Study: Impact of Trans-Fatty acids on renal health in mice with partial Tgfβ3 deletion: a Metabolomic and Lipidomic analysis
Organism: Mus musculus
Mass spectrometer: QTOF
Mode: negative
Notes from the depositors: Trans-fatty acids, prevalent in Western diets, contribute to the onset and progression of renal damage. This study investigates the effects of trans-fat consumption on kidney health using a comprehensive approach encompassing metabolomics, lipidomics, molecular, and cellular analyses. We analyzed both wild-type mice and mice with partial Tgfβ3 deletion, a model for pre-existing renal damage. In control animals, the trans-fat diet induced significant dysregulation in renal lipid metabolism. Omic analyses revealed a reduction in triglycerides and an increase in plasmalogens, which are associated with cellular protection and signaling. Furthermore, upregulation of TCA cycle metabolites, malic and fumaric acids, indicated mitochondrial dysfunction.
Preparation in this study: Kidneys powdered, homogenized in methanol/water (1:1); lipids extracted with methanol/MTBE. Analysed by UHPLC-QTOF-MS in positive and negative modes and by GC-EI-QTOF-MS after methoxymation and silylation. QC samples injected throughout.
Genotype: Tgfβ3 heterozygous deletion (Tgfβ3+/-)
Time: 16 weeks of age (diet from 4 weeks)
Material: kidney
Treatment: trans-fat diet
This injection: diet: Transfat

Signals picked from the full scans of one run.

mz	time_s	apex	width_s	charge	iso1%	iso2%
1064.477	829	9.9e2	23	1	81	71
1000.497	829	9.6e2	7	-	-	-
163.923	830	2.2e3	98	-	-	-
996.489	830	1.7e3	24	1	70	-
164.895	830	1.1e3	137	-	-	-
1004.444	830	8.7e2	8	-	-	-
1020.411	831	1.0e3	15	-	-	-
925.441	831	9.9e2	16	1	80	-
951.516	832	2.0e3	30	1	63	-
951.419	832	1.4e3	16	-	-	-
841.530	832	1.1e3	40	-	-	-
942.468	833	1.9e3	20	1	59	-
868.465	833	1.7e3	20	-	-	-
936.454	833	1.3e3	17	1	69	-
950.488	833	1.1e3	61	-	-	-
255.233	833	9.8e2	89	-	-	-
980.936	834	2.5e3	348	-	-	-
952.424	834	1.8e3	18	1	58	-
838.433	834	1.2e3	13	1	58	-
341.109	834	8.7e2	29	-	-	-
110.983	835	1.8e3	175	-	-	-
303.233	835	1.4e3	16	-	-	-
836.481	835	1.3e3	19	-	-	-
876.489	835	1.2e3	24	-	-	-
123.005	835	1.0e3	117	-	-	-
999.507	835	8.8e2	36	-	-	-
253.919	836	2.4e3	195	-	-	-
980.510	836	2.3e3	37	-	-	-
937.609	836	1.7e3	13	1	63	-
869.459	836	1.5e3	19	-	-	-
902.546	837	2.8e3	38	-	-	-
1000.042	837	1.3e3	12	1	80	-
1042.480	837	1.0e3	26	-	-	-
108.989	837	9.9e2	39	-	-	-
1023.043	837	9.9e2	9	-	-	-
68.996	837	9.0e2	23	-	-	-
1000.519	838	1.6e3	27	-	-	-
1031.529	838	1.2e3	29	1	68	-
965.529	838	1.2e3	24	-	-	-
975.499	838	1.1e3	47	1	79	-
855.531	838	1.0e3	23	-	-	-
1040.478	839	1.3e3	29	-	-	-
1016.479	839	1.1e3	33	1	74	79
989.512	839	1.0e3	21	-	-	-
908.513	839	9.8e2	19	-	-	-
696.496	840	1.7e3	35	-	-	-
794.529	840	1.2e3	31	-	-	-
879.533	840	9.7e2	16	-	-	-
1013.502	840	8.8e2	14	1	79	-
1003.511	841	3.1e3	28	-	-	-
872.552	841	2.8e3	31	-	-	-
979.507	841	2.5e3	34	-	-	-
939.537	841	2.2e3	30	1	64	-
972.490	841	2.1e3	28	1	65	-
1030.520	841	1.7e3	38	-	-	-
1024.504	841	1.2e3	36	1	71	-
952.502	841	1.1e3	19	-	-	-
244.972	841	9.7e2	27	-	-	-
816.533	842	2.3e3	28	1	60	-
584.526	842	2.1e3	11	-	-	-
736.549	842	2.0e3	33	1	49	-
956.513	842	1.9e3	66	1	50	-
1001.517	842	1.1e3	14	-	-	-
854.526	843	1.7e3	24	-	-	-
903.548	843	1.6e3	33	-	-	-
806.572	843	1.4e3	32	-	-	-
150.962	843	9.0e2	22	-	-	-
218.868	843	8.6e2	9	-	-	-
867.540	844	2.2e3	22	-	-	-
878.529	844	2.1e3	19	-	-	-
888.122	844	1.5e3	149	-	-	-
1006.520	844	1.4e3	62	1	77	-
974.492	844	1.4e3	34	-	-	-
949.156	844	9.6e2	131	3	116	-
188.949	844	8.9e2	70	-	-	-
1092.491	844	8.6e2	19	-	-	-
963.536	845	2.5e3	29	-	-	-
932.513	845	1.6e3	31	-	-	-
352.862	845	1.2e3	13	-	-	-
202.929	845	9.5e2	18	-	-	-
823.565	846	1.9e3	24	-	-	-
1004.510	846	1.8e3	31	-	-	-
243.890	846	1.5e3	71	-	-	-
1041.483	846	1.0e3	27	-	-	-
740.087	846	9.1e2	18	-	-	-
819.541	847	1.3e3	39	1	51	-
1085.471	847	1.0e3	31	1	80	-
242.943	847	9.5e2	29	-	-	-
906.110	848	1.2e3	131	-	-	-
873.555	848	8.8e2	10	-	-	-
910.616	849	1.4e3	17	1	66	-
963.137	849	1.3e3	131	1	87	-
818.531	849	1.0e3	25	-	-	-
609.529	849	9.1e2	14	-	-	-
838.500	850	2.3e3	25	1	61	-
921.612	850	1.6e3	21	1	59	-
304.914	850	9.8e2	22	-	-	-
226.997	850	9.1e2	18	-	-	-
948.492	851	2.0e3	35	-	-	-
1013.051	851	1.2e3	13	2	121	-
